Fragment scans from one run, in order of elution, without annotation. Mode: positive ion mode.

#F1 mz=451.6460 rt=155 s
> 97.0293|125
> 130.0510|47
> 168.0664|41
> 204.0888|1000
> 205.0897|142

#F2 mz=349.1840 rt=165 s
> 84.0806|47
> 105.0706|47
> 136.0766|56
> 161.0425|60
> 168.0659|66
> 178.0510|87
> 186.0531|41
> 224.0699|43
> 247.0905|48
> 269.0910|43
> 333.1044|110
> 349.1838|1000

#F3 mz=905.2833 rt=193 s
> 733.1940|44
> 905.2859|1000

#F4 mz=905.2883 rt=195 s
> 283.1164|50
> 353.2007|44
> 601.5673|47
> 903.2694|178
> 905.2864|1000

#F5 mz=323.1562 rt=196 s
> 91.0543|43
> 124.0761|144
> 136.0776|383
> 164.0723|1000
> 165.0763|80
> 182.0835|93
> 204.1330|57
> 222.1495|42
> 235.1297|43
> 315.1159|42

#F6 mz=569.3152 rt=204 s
> 86.1000|31
> 129.1031|27
> 163.0739|24
> 178.0511|32
> 181.0982|26
> 231.0972|30
> 297.1308|30
> 323.1501|32
> 325.0903|25
> 341.1585|28
> 567.2945|26
> 569.3156|1000

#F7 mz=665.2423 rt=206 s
> 261.1236|121
> 285.1262|68
> 303.1350|562
> 304.1388|60
> 319.1333|65
> 321.1475|1000
> 322.1510|192
> 622.0309|62

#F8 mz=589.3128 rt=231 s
> 89.0614|47
> 148.0769|43
> 207.1383|47
> 279.1157|66
> 285.1269|66
> 309.0996|43
> 309.1269|44
> 329.1464|51
> 381.1623|42
> 401.1684|50
> 454.2335|46
> 481.2621|49
> 586.2997|185
> 586.8069|94
> 587.3144|93
> 589.3122|1000

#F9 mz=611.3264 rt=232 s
> 133.0865|58
> 261.1292|34
> 271.0808|32
> 295.1025|31
> 296.1096|33
> 323.1487|32
> 349.1720|39
> 369.2255|60
> 385.1951|31
> 393.2148|50
> 436.1875|35
> 452.1838|55
> 548.1362|29
> 608.3167|200
> 608.8204|204
> 609.3207|52
> 609.8195|36
> 611.3234|1000

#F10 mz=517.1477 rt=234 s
> 119.0845|54
> 121.1008|63
> 137.0623|65
> 157.0167|52
> 163.1113|58
> 209.0820|77
> 270.0694|62
> 333.0673|113
> 333.1132|54
> 397.1404|71
> 401.1219|56
> 424.1140|56
> 473.1612|204
> 501.1091|152
> 514.2709|479
> 514.7745|179
> 515.2590|66
> 517.1468|1000

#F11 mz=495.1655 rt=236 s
> 213.0909|75
> 259.0909|159
> 277.0950|94
> 295.1212|91
> 333.0667|144
> 353.1117|78
> 371.1213|70
> 381.1089|89
> 385.0548|76
> 395.1290|81
> 396.1337|66
> 413.1393|176
> 414.1490|99
> 423.1241|1000
> 424.1261|262
> 459.1415|145
> 492.2975|78
> 493.2983|255

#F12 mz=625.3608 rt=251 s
> 477.9884|42
> 540.0068|124
> 558.0155|46
> 622.0292|1000
> 623.0309|242

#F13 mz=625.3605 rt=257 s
> 477.9905|47
> 540.0064|119
> 622.0286|1000
> 623.0317|233

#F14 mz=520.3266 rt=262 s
> 137.0578|44
> 173.1347|37
> 234.1525|30
> 261.0940|29
> 273.1725|28
> 303.0678|40
> 348.2153|37
> 403.1478|32
> 420.2714|35
> 477.1241|48
> 517.2509|29
> 518.3071|31
> 520.3250|1000

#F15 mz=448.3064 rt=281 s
> 136.0632|56
> 152.0576|111
> 251.0884|42
> 269.1074|37
> 446.2439|65
> 446.3011|39
> 448.3075|1000

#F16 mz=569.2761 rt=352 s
> 123.0447|124
> 137.0583|70
> 158.0797|56
> 179.0702|58
> 181.0835|66
> 188.0956|62
> 189.0910|63
> 193.0850|91
> 211.0963|80
> 225.0712|55
> 237.1063|74
> 253.1407|55
> 335.1898|56
> 339.1929|56
> 367.1784|53
> 567.2729|174
> 567.3317|74
> 569.2763|1000

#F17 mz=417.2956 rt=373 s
> 106.0537|58
> 119.0882|93
> 133.0665|1000
> 134.0697|125
> 135.1194|109
> 136.9408|51
> 145.0641|152
> 146.0681|61
> 163.0767|65
> 175.0301|65
> 237.2230|78
> 266.2472|100
> 271.1150|58
> 295.1936|51

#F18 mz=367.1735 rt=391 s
> 179.0684|48
> 180.0737|42
> 181.0860|42
> 237.1109|45
> 309.0796|55
> 313.0707|106
> 314.0784|50
> 334.0911|62
> 337.0727|1000
> 338.0764|262
> 339.0833|60
> 347.2621|45
> 349.1072|40
> 351.0859|76
> 352.0970|282
> 353.1013|70
> 365.2029|61
> 365.2674|88

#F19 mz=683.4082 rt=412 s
> 97.0655|44
> 121.0614|43
> 123.0437|96
> 195.1022|96
> 197.0787|43
> 235.1250|55
> 237.1100|51
> 291.2361|62
> 381.1884|79
> 681.4009|55
> 683.4076|1000

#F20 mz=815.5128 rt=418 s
> 123.0454|52
> 137.0601|84
> 181.0830|47
> 207.1095|45
> 235.1345|73
> 237.1120|43
> 351.1813|45
> 409.1902|40
> 815.5182|1000

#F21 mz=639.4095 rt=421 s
> 123.0437|67
> 137.0576|82
> 177.0887|74
> 181.0850|75
> 197.0801|57
> 209.0771|64
> 223.1002|78
> 235.1313|59
> 253.1441|65
> 271.1219|52
> 295.1482|78
> 323.1605|51
> 324.1555|51
> 337.1700|75
> 353.1603|57
> 639.4061|1000

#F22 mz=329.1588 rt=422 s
> 91.0560|929
> 95.0179|59
> 121.0643|59
> 121.1014|41
> 240.2695|1000

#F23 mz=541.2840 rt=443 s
> 97.0674|32
> 123.0412|53
> 195.0989|48
> 197.0834|34
> 223.0993|45
> 237.1109|100
> 267.1177|33
> 283.2657|124
> 295.1505|39
> 311.1465|36
> 340.3235|354
> 341.3263|56
> 479.2806|31
> 497.2827|77
> 538.2543|46
> 539.2434|32
> 539.2830|54
> 541.2811|1000

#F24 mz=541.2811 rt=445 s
> 123.0420|61
> 123.0812|50
> 137.0652|54
> 181.0852|100
> 195.0950|46
> 197.0726|52
> 235.1288|49
> 237.1095|117
> 252.1297|72
> 283.2628|91
> 295.1525|87
> 340.3224|195
> 465.2246|65
> 497.2913|47
> 512.2431|62
> 538.2496|283
> 539.2640|107
> 541.2797|1000

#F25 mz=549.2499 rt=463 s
> 181.0823|43
> 295.1530|51
> 421.2384|60
> 423.2514|68
> 433.2095|64
> 434.2049|46
> 478.2400|143
> 479.2311|53
> 493.2594|93
> 495.2841|47
> 521.2580|392
> 522.2526|94
> 523.2750|511
> 524.2728|125
> 525.2812|53
> 533.2543|62
> 547.3408|71
> 549.2493|1000

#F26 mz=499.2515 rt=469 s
> 121.0658|468
> 123.0423|1000
> 139.0750|613
> 177.0901|599
> 181.0841|997
> 183.0656|479
> 193.0854|646
> 195.0994|514
> 209.0795|624
> 211.0967|496
> 235.1334|713
> 237.1102|964
> 253.1459|447
> 295.1512|685
> 309.1705|738
> 311.1481|458
> 497.2713|582
> 497.3574|542

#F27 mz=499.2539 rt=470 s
> 109.1025|241
> 121.0637|256
> 123.0419|716
> 161.1343|256
> 179.1071|574
> 181.0873|629
> 195.1005|368
> 197.0822|294
> 221.1096|287
> 223.0942|241
> 235.1313|302
> 237.1103|1000
> 251.1290|454
> 279.1216|305
> 295.1546|267
> 367.1734|256
> 497.2682|327
> 497.3612|345

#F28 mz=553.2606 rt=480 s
> 121.0653|49
> 121.1016|52
> 123.0428|64
> 137.0614|44
> 155.0657|39
> 177.0927|50
> 181.0833|40
> 193.0866|77
> 197.0814|59
> 237.1131|50
> 267.1205|35
> 295.1562|42
> 365.1560|36
> 419.1821|121
> 491.2551|35
> 535.2612|34
> 551.2651|231
> 553.2578|1000

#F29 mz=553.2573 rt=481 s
> 123.0429|98
> 137.0539|43
> 139.0724|32
> 163.0733|36
> 193.0842|46
> 197.0809|43
> 209.0841|38
> 235.1345|42
> 237.1099|108
> 277.1409|37
> 283.1162|41
> 307.1526|37
> 311.1469|32
> 335.1853|32
> 419.1840|56
> 551.2685|182
> 551.3632|51
> 553.2570|1000

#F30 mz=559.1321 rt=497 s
> 123.0446|115
> 137.0591|53
> 179.0671|55
> 181.0849|54
> 193.0853|60
> 195.1017|70
> 197.0845|38
> 197.1190|44
> 237.1124|70
> 239.1283|48
> 251.1237|42
> 295.1536|54
> 311.1494|55
> 357.1650|31
> 369.1860|39
> 557.2595|46
> 557.3041|53
> 559.1307|1000

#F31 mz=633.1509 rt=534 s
> 123.0432|227
> 137.0581|100
> 139.0746|134
> 181.0832|169
> 193.0865|97
> 195.1024|162
> 197.0795|163
> 211.0968|118
> 237.1107|150
> 239.1266|99
> 255.1241|97
> 277.1405|99
> 311.1489|93
> 327.1346|92
> 329.1613|170
> 369.1840|114
> 631.4531|111
> 633.1489|1000

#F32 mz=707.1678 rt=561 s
> 123.0433|44
> 137.0593|55
> 179.0685|36
> 181.0878|34
> 193.0852|26
> 195.0995|32
> 197.0764|28
> 211.0973|35
> 251.0876|25
> 283.1136|22
> 311.1478|22
> 329.1583|37
> 341.1608|22
> 357.0683|45
> 367.1746|37
> 705.3601|32
> 705.4739|22
> 707.1693|1000

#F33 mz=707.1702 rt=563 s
> 123.0418|126
> 137.0565|81
> 181.0846|98
> 195.1019|65
> 197.0820|69
> 209.0820|77
> 216.9236|58
> 235.1323|83
> 251.1304|143
> 255.1228|143
> 293.1347|58
> 329.1588|117
> 343.1717|71
> 351.1822|69
> 381.1817|59
> 385.1842|71
> 407.2080|57
> 707.1682|1000

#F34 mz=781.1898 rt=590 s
> 123.0432|81
> 137.0583|60
> 181.0846|79
> 197.0773|62
> 211.0965|51
> 237.1113|77
> 239.0940|44
> 251.1255|47
> 295.1516|64
> 323.1451|54
> 356.0737|45
> 357.0692|45
> 369.1896|54
> 381.1920|51
> 421.2247|54
> 439.2242|60
> 441.2130|64
> 781.1884|1000

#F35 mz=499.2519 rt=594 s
> 123.0426|812
> 137.0586|268
> 179.0697|305
> 181.0846|714
> 193.0858|184
> 195.0995|299
> 197.0786|316
> 209.0784|240
> 223.0954|312
> 235.1325|441
> 237.1116|1000
> 253.1051|183
> 255.1205|265
> 293.1360|198
> 295.1535|406
> 309.1736|207
> 311.1453|206
> 497.2740|274

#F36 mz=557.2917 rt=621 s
> 123.0432|681
> 137.0583|413
> 177.0923|250
> 179.0688|275
> 181.0850|700
> 195.1001|708
> 197.0799|525
> 209.0797|307
> 223.0924|336
> 237.1107|1000
> 251.1254|291
> 255.1220|407
> 267.1219|314
> 295.1524|601
> 309.1699|358
> 311.1452|447
> 555.3141|334
> 557.2925|409

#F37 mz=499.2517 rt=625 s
> 123.0431|882
> 137.0592|405
> 179.0681|352
> 181.0844|688
> 183.0624|256
> 193.0847|281
> 195.1006|616
> 223.0962|357
> 235.1313|414
> 237.1104|1000
> 251.1275|359
> 253.1415|268
> 255.1219|448
> 295.1527|429
> 309.1682|308
> 311.1509|239
> 497.2745|272
> 499.2527|272

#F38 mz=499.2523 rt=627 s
> 123.0432|899
> 137.0587|517
> 158.9651|284
> 177.0887|298
> 179.0692|510
> 181.0844|826
> 193.0839|482
> 195.1006|544
> 197.0798|368
> 209.0807|373
> 235.1323|497
> 237.1099|1000
> 251.1258|366
> 255.1219|409
> 295.1518|427
> 309.1721|367
> 311.1484|425
> 499.2549|306

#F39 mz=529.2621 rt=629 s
> 121.0650|429
> 123.0434|1000
> 137.0590|462
> 158.9661|506
> 179.0717|380
> 181.0846|564
> 193.0844|356
> 195.0979|316
> 197.0795|730
> 207.1006|311
> 209.0786|688
> 223.0957|497
> 237.1120|340
> 251.1253|292
> 255.1195|382
> 267.1243|544
> 311.1453|288
> 527.2795|257

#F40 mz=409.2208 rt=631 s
> 123.0415|521
> 137.0598|311
> 163.0743|222
> 177.0887|336
> 179.0696|867
> 181.0858|263
> 195.0994|297
> 209.0784|341
> 223.0960|369
> 235.1326|217
> 237.1113|1000
> 251.1258|337
> 277.1404|248
> 293.1404|234
> 295.1530|310
> 351.1780|473
> 407.2049|313
> 409.2227|544

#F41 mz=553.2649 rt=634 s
> 123.0423|626
> 181.0852|503
> 195.0994|450
> 197.0797|402
> 209.0786|337
> 223.0926|223
> 235.1357|236
> 237.1110|1000
> 251.1277|377
> 265.1017|290
> 293.1371|319
> 295.1548|430
> 309.1682|198
> 311.1501|234
> 550.6308|781
> 551.2781|192
> 551.3561|290
> 551.6286|339

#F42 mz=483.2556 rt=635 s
> 123.0430|716
> 137.0578|338
> 179.0709|541
> 181.0851|591
> 183.0635|196
> 193.0851|214
> 195.1005|585
> 197.0806|206
> 209.0782|285
> 209.1167|222
> 223.0973|225
> 235.1326|279
> 237.1107|1000
> 251.1273|370
> 295.1534|537
> 323.1482|196
> 481.2755|275
> 483.2542|366

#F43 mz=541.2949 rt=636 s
> 123.0433|624
> 177.0915|216
> 179.0704|285
> 179.1057|245
> 181.0839|696
> 193.0857|238
> 195.1021|472
> 209.0797|348
> 223.0956|435
> 235.1317|253
> 237.1107|1000
> 251.1265|335
> 253.1410|231
> 255.1221|310
> 295.1532|566
> 351.1805|343
> 539.2824|355
> 541.2983|410

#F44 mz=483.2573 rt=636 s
> 121.0631|252
> 123.0430|854
> 137.0591|325
> 177.0885|193
> 179.0699|372
> 181.0851|563
> 195.1011|363
> 209.0786|220
> 223.0943|432
> 235.1277|295
> 237.1114|1000
> 251.1275|316
> 253.1074|195
> 255.1241|194
> 267.1203|210
> 295.1538|617
> 481.2453|298
> 483.2600|515

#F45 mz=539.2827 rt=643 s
> 123.0434|1000
> 137.0575|275
> 177.0912|292
> 179.0697|344
> 181.0843|726
> 193.0832|449
> 195.1020|517
> 197.0793|427
> 209.0812|354
> 223.0932|443
> 235.1313|543
> 237.1100|927
> 251.1273|352
> 267.1223|305
> 279.1216|299
> 295.1537|866
> 351.1728|242
> 539.2853|370

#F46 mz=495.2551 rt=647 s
> 90.9774|307
> 123.0429|800
> 137.0585|260
> 158.9660|372
> 179.0690|485
> 181.0844|588
> 193.0852|339
> 195.1001|493
> 209.0807|269
> 221.1167|230
> 223.0976|255
> 235.1314|354
> 237.1119|1000
> 251.1227|340
> 295.1518|463
> 325.1629|242
> 493.2715|271
> 495.2589|246

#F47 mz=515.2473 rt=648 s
> 123.0438|1000
> 137.0587|422
> 175.0342|259
> 179.0683|233
> 181.0857|776
> 183.0627|259
> 193.0865|274
> 195.1003|483
> 197.0803|466
> 211.0938|227
> 223.0947|277
> 237.1104|796
> 251.1242|246
> 255.1210|386
> 267.1213|316
> 269.1373|218
> 295.1534|209
> 325.1627|275

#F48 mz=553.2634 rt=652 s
> 123.0429|1000
> 179.0687|308
> 181.0858|368
> 193.0847|266
> 195.1005|370
> 197.0821|247
> 209.0773|249
> 223.0940|335
> 235.1302|220
> 237.1092|560
> 267.1194|219
> 295.1536|425
> 311.1466|274
> 351.1788|251
> 550.6302|813
> 551.2828|238
> 551.3561|297
> 551.6290|333

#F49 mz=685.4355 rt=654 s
> 123.0432|46
> 137.0577|24
> 181.0838|28
> 193.0855|26
> 195.1004|33
> 197.0830|21
> 226.9525|32
> 237.1104|44
> 255.1227|34
> 311.1484|22
> 323.1449|33
> 325.1611|29
> 329.1552|34
> 341.1585|25
> 369.1929|33
> 381.1898|31
> 385.1832|25
> 685.4349|1000

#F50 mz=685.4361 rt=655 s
> 123.0426|30
> 137.0585|24
> 179.0709|16
> 181.0841|25
> 195.1002|17
> 197.0791|31
> 237.1115|26
> 251.1281|18
> 253.1113|17
> 255.1221|31
> 295.1544|26
> 311.1458|17
> 323.1460|18
> 325.1651|22
> 329.1554|29
> 369.1912|23
> 385.1857|20
> 685.4355|1000

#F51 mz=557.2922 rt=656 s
> 123.0429|1000
> 137.0577|538
> 179.0681|329
> 179.1058|335
> 181.0850|822
> 193.0850|276
> 195.0994|582
> 197.0802|454
> 209.0798|504
> 226.9520|261
> 235.1322|327
> 237.1098|952
> 239.1267|268
> 251.1268|273
> 255.1198|344
> 295.1535|473
> 311.1476|536
> 557.2905|371

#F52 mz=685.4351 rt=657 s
> 123.0438|21
> 137.0579|16
> 158.9657|7
> 181.0847|18
> 183.0648|10
> 195.1013|9
> 209.0798|13
> 216.9240|8
> 223.0940|10
> 226.9516|10
> 237.1143|15
> 251.1286|9
> 255.1202|9
> 295.1529|9
> 311.1455|9
> 323.1459|7
> 381.1895|13
> 685.4347|1000

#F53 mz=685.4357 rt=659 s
> 123.0431|19
> 137.0579|18
> 179.0701|10
> 181.0837|12
> 195.1011|12
> 197.0798|10
> 209.0805|11
> 216.9236|9
> 223.0938|9
> 237.1125|17
> 255.1204|10
> 295.1538|14
> 311.1467|13
> 325.1604|13
> 369.1907|10
> 381.1873|10
> 385.1842|13
> 685.4355|1000

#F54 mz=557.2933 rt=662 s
> 123.0431|1000
> 137.0588|308
> 158.9657|285
> 179.0697|311
> 181.0850|594
> 193.0859|282
> 195.1006|542
> 197.0775|293
> 209.0806|349
> 216.9251|275
> 226.9536|387
> 235.1314|402
> 237.1107|944
> 251.1276|363
> 253.1048|280
> 295.1525|496
> 311.1490|411
> 557.3008|341

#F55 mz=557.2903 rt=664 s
> 123.0431|1000
> 137.0579|378
> 158.9674|463
> 179.0679|304
> 181.0850|733
> 193.0845|326
> 195.1002|527
> 197.0776|427
> 209.0798|319
> 223.0965|404
> 226.9525|302
> 235.1334|300
> 237.1113|849
> 239.1260|264
> 255.1202|338
> 295.1544|767
> 311.1472|495
> 557.2916|262

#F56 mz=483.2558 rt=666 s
> 123.0427|499
> 137.0580|220
> 163.0737|200
> 177.0896|300
> 179.0694|314
> 181.0838|701
> 193.0845|298
> 195.1014|321
> 197.0790|201
> 209.0808|318
> 209.1157|240
> 223.0956|281
> 235.1324|329
> 237.1106|1000
> 267.1228|200
> 295.1523|488
> 481.2461|230
> 483.2538|335

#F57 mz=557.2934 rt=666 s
> 123.0424|936
> 137.0574|538
> 158.9651|525
> 163.0742|354
> 179.0690|411
> 181.0843|1000
> 193.0863|431
> 195.1008|843
> 197.0780|487
> 209.0806|387
> 226.9539|400
> 235.1286|476
> 237.1117|977
> 267.1224|380
> 295.1532|706
> 311.1477|726
> 555.2795|427
> 557.2869|345

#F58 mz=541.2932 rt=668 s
> 123.0425|672
> 137.0583|471
> 179.0714|440
> 179.1069|276
> 181.0841|643
> 193.0836|322
> 195.1004|381
> 197.0806|469
> 209.0794|292
> 221.1150|273
> 223.0925|270
> 235.1305|354
> 237.1104|1000
> 239.1254|293
> 251.1264|277
> 295.1533|872
> 409.2201|329
> 539.2818|285

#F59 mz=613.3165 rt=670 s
> 123.0430|1000
> 137.0574|296
> 179.0671|256
> 181.0856|532
> 195.0979|400
> 197.0786|342
> 209.0782|358
> 223.0934|294
> 226.9520|339
> 237.1107|837
> 295.1500|359
> 311.1456|629
> 313.1633|307
> 323.1457|413
> 325.1573|294
> 329.1566|312
> 341.1576|325
> 611.3357|314

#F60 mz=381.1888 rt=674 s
> 121.0654|366
> 123.0430|647
> 163.0733|193
> 179.0700|292
> 179.1063|163
> 181.0846|294
> 193.0843|518
> 195.0996|311
> 209.0794|1000
> 223.0949|485
> 237.1113|681
> 251.1252|159
> 253.1081|161
> 267.1208|272
> 293.1360|172
> 323.1489|252
> 379.1725|209
> 381.1872|508

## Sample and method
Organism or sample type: Rhinoceros unicornis
Instrument: maXis
Preparation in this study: Fecal samples extracted with standard methanol extraction; Bruker maXis Impact QTOF, C18 reversed-phase UHPLC, positive polarity LC-MS/MS.
Study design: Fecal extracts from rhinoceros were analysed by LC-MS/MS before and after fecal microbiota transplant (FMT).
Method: maXis C18 UHPLC positive
Extract: methanol
Material: feces
Dataset: SD Zoo - Rhino FMT - Maxis
Accession: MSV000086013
